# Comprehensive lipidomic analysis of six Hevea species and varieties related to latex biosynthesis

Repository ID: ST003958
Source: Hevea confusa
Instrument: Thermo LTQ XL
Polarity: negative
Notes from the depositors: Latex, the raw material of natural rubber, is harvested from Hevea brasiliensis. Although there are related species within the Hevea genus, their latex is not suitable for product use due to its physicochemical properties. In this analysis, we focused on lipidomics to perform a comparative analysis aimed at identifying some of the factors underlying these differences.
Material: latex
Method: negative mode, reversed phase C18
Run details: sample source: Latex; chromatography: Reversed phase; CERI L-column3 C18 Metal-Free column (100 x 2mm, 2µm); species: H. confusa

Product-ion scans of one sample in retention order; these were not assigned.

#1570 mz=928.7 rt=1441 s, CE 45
strong (>30%): 119.5 125.8 138.2 165.4 208.5 233.5 283.3 337.1 357.3 443.8 458.1 468.3 620.4 882.7 928.7
medium (5-30%): 287.6 304.8 379.2 435.2 722.0

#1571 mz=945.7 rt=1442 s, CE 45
strong (>30%): 100.4 107.2 110.8 113.9 127.0 127.3 141.8 143.0 156.2 166.9 167.1 181.4 203.9 311.9 396.4 710.0

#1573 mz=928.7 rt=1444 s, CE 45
strong (>30%): 104.4 111.3 125.7 128.2 141.4 148.6 150.3 152.6 155.3 183.8 189.1 224.8 268.4 272.0 280.5 287.1 314.8 338.4 375.2 392.7 414.0 493.8 583.1 766.2 882.7

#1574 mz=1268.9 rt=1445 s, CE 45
strong (>30%): 105.7 119.6 125.5 126.9 149.4 159.1 166.4 166.4 187.2 189.3 192.7 222.0 270.5 295.1 395.5 404.8 454.8 470.0 500.7 873.2 905.3 997.0 1006.8 1007.3 1106.1 1117.7 1121.0

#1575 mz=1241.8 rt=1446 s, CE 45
strong (>30%): 142.7 211.6 229.8 426.9 755.0 811.0 1129.4 1138.0

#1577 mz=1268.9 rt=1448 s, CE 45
strong (>30%): 103.2 104.7 108.0 118.1 118.8 118.9 132.2 140.7 146.8 149.1 172.1 219.8 261.9 278.5 441.8 484.1 512.6 858.9 1129.3 1203.7

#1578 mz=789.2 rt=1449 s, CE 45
strong (>30%): 789.2
medium (5-30%): 102.1 122.1 132.1 134.2 168.6 172.3 177.7 208.8 238.3 277.8 363.0 384.0 527.5 528.4 570.9

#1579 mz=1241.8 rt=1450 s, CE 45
strong (>30%): 103.1 129.8 140.5 155.8 176.7 302.7 312.8 313.1 313.4 330.8 361.4 420.3 421.4 462.7 484.5 495.7 593.7 1241.8

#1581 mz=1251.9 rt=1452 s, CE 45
strong (>30%): 111.8 118.2 166.4 186.6 227.7 251.0 258.3 279.2 331.1 338.9 533.3 558.8 717.4 767.8 916.7 1055.7 1129.4 1146.1
medium (5-30%): 146.4 239.9

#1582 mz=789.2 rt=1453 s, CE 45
strong (>30%): 789.2
medium (5-30%): 100.8 111.7 118.8 133.3 134.1 144.3 169.8 171.5 187.7 194.7 264.8 269.6 298.1 306.4 320.7 337.3 355.4 403.7 490.7

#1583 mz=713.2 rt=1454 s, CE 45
strong (>30%): 713.2
medium (5-30%): 100.1 113.2 128.4 152.0 153.2 159.5 173.2 177.5 215.6 267.1 337.9 369.2 427.0 640.1 643.0 669.2 669.6 674.0 709.8

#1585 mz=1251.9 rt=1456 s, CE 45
strong (>30%): 106.1 119.2 124.0 142.5 150.9 158.6 166.6 188.3 233.7 233.7 300.9 301.6 428.2 604.5 607.9 662.7 876.1 1106.1 1129.3

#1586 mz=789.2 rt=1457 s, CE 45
strong (>30%): 789.2
medium (5-30%): 138.6 157.4 160.9 207.1 229.2 232.7 236.6 242.3 245.2 250.4 251.9 313.9 344.0 392.3 405.8 409.9 526.6 728.1 778.9

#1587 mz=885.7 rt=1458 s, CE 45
strong (>30%): 109.4 111.4 111.4 111.8 120.9 127.6 132.9 154.2 175.9 182.9 209.7 210.5 241.5 248.6 316.9 384.9 458.9 477.1 493.3 527.0 539.2 556.8 558.5 601.3

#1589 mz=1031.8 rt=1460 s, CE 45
strong (>30%): 142.6 317.5 1031.8
medium (5-30%): 100.2 106.9 132.0 148.9 158.4 163.7 262.4 262.4 296.1 472.6 510.6 557.9 753.3

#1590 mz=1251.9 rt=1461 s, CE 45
strong (>30%): 116.3 116.3 119.5 124.5 127.1 152.7 152.7 177.2 184.0 200.0 269.1 288.3 334.1 364.3 367.6 439.3 453.7 624.7 666.8 839.8 1129.4 1186.9

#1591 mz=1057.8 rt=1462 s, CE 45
strong (>30%): 1057.8
medium (5-30%): 115.0 144.7 160.6 166.4 171.6 187.2 195.3 220.1 259.6 281.3 304.3 349.7 407.9 530.2 673.1 707.2 725.5 736.2 872.6

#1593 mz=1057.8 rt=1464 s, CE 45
strong (>30%): 1057.8
medium (5-30%): 183.3 190.3 216.7 302.8 313.8 650.7 661.5 674.2 800.0 801.2 955.4 1000.8

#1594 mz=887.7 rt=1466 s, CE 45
strong (>30%): 103.0 108.1 109.9 124.4 162.6 178.3 193.7 197.8 247.3 301.6 321.7 434.5 499.3 562.3 615.3 722.5 887.7

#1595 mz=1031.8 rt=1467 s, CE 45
strong (>30%): 103.9 105.4 114.7 118.6 122.5 125.3 166.6 178.7 225.9 226.3 244.2 261.1 292.1 345.9 363.1 474.7 568.2 581.2 613.4 713.6 802.7 827.7 896.8 926.4 965.1 1031.8

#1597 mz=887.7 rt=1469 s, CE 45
strong (>30%): 887.7
medium (5-30%): 110.4 116.0 126.7 214.3 290.1 329.6 371.9 550.0 590.1 613.4 729.9

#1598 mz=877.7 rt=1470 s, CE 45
strong (>30%): 171.9 316.6 569.8 877.7
medium (5-30%): 102.2 106.3 112.3 130.5 149.8 234.5 275.7 370.6

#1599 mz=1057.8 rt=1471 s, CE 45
strong (>30%): 1057.8
medium (5-30%): 113.9 115.3 131.5 165.1 166.9 170.4 177.1 180.5 201.6 219.5 230.5 243.5 244.2 267.0 288.3 317.4 350.9 374.1 395.0 581.9 606.2 804.9 848.8 864.5 919.6 1017.1

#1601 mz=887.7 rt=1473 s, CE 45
strong (>30%): 887.7
medium (5-30%): 100.6 104.2 111.0 111.4 121.9 135.9 142.1 198.9 218.7 266.2 346.0 396.0 509.0 515.1 535.3 545.2 677.7 799.5 826.8 828.2

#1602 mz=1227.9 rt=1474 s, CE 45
strong (>30%): 106.3 133.8 152.0 153.7 189.9 203.6 210.0 224.9 264.4 279.2 281.2 314.1 409.0 437.1 478.6 483.2 542.0 547.3 547.4 588.6 611.5 652.9 661.8 716.4 1063.9 1129.4 1148.8 1226.2

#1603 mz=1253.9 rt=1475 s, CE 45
strong (>30%): 279.2 281.2 283.3
medium (5-30%): 312.1 514.1 634.4 780.9 879.4 1123.5 1129.3

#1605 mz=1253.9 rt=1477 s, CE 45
strong (>30%): 279.2 281.2 283.3
medium (5-30%): 129.5 131.5 141.5 172.7 225.7 253.6 254.5 353.9 366.5 441.3 477.7 561.4 661.4 833.1 885.5 1129.3 1208.0

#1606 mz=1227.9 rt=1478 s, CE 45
strong (>30%): 111.5 116.3 161.5 163.3 199.1 207.4 212.2 226.1 243.1 379.1 432.0 461.0 495.3 728.7 762.7 951.5 1129.3 1139.5

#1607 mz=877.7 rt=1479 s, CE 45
strong (>30%): 108.6 125.4 154.0 158.0 158.9 200.6 237.3 242.1 402.7 469.9 478.5 517.8 522.0

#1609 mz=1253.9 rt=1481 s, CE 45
strong (>30%): 279.2 281.2 283.3
medium (5-30%): 112.5 118.0 122.9 127.9 133.2 137.5 274.5 277.0 327.6 332.8 375.5 379.1 428.7 525.9 563.2 758.1 828.3 862.6 943.6 1047.9 1109.0 1129.3 1216.6

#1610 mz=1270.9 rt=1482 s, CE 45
strong (>30%): 100.8 103.8 106.8 113.9 117.1 135.0 170.3 172.3 209.1 210.7 264.4 314.3 322.4 488.9 528.5 590.0 687.8 857.9 1254.3

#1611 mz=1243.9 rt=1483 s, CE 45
strong (>30%): 102.8 111.9 114.9 143.8 146.3 173.4 183.7 184.5 206.2 253.1 265.5 268.0 274.1 282.7 297.7 329.0 405.3 472.5 490.6 740.9 802.3 802.3 1019.4 1129.3 1243.9

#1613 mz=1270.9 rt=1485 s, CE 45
strong (>30%): 109.7 117.9 151.0 189.1 190.9 203.8 264.7 331.1 353.0 357.6 435.5 610.3 1129.3

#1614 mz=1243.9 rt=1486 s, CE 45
strong (>30%): 112.5 114.6 118.4 122.5 126.1 177.3 221.9 248.5 251.8 278.5 305.4 379.2 661.3 693.8 1129.3 1243.8

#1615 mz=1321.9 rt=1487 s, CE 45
strong (>30%): 100.8 111.6 125.9 146.0 154.0 165.3 170.5 183.7 187.4 191.7 220.6 225.0 273.3 317.8 333.5 354.6 369.8 405.7 508.8 578.6 744.0 1047.3 1129.3 1257.4

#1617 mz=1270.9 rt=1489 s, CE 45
strong (>30%): 109.1 136.8 138.1 146.2 148.9 161.7 171.5 185.7 198.5 198.6 220.1 235.0 244.0 248.1 276.7 288.0 306.4 319.5 359.7 428.3 437.5 676.7 691.2 839.5 865.6 929.0 1120.1 1129.4 1197.1

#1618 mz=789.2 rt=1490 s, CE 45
strong (>30%): 789.2
medium (5-30%): 105.5 126.5 150.8 189.8 207.4 253.2 335.5 492.1 545.9 729.5 730.9

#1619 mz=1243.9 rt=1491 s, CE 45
strong (>30%): 107.3 116.2 127.4 130.8 134.3 145.8 146.9 160.3 161.9 171.4 188.7 236.7 251.8 255.4 274.9 322.3 353.0 366.6 379.4 467.9 644.4 708.7 802.4 1002.6 1004.6 1129.3

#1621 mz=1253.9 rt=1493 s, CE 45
strong (>30%): 137.0 137.4 153.7 156.7 190.2 197.7 207.9 220.6 233.4 261.7 279.2 281.2 283.3 298.0 309.3 317.5 338.2 340.4 342.0 430.8 525.1 526.9 613.3 681.4 693.7 784.2 1051.6 1095.8 1106.1 1129.3

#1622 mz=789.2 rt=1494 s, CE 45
strong (>30%): 789.2
medium (5-30%): 123.3 136.9 198.2 202.3 216.7 230.6 295.9 337.1 498.9
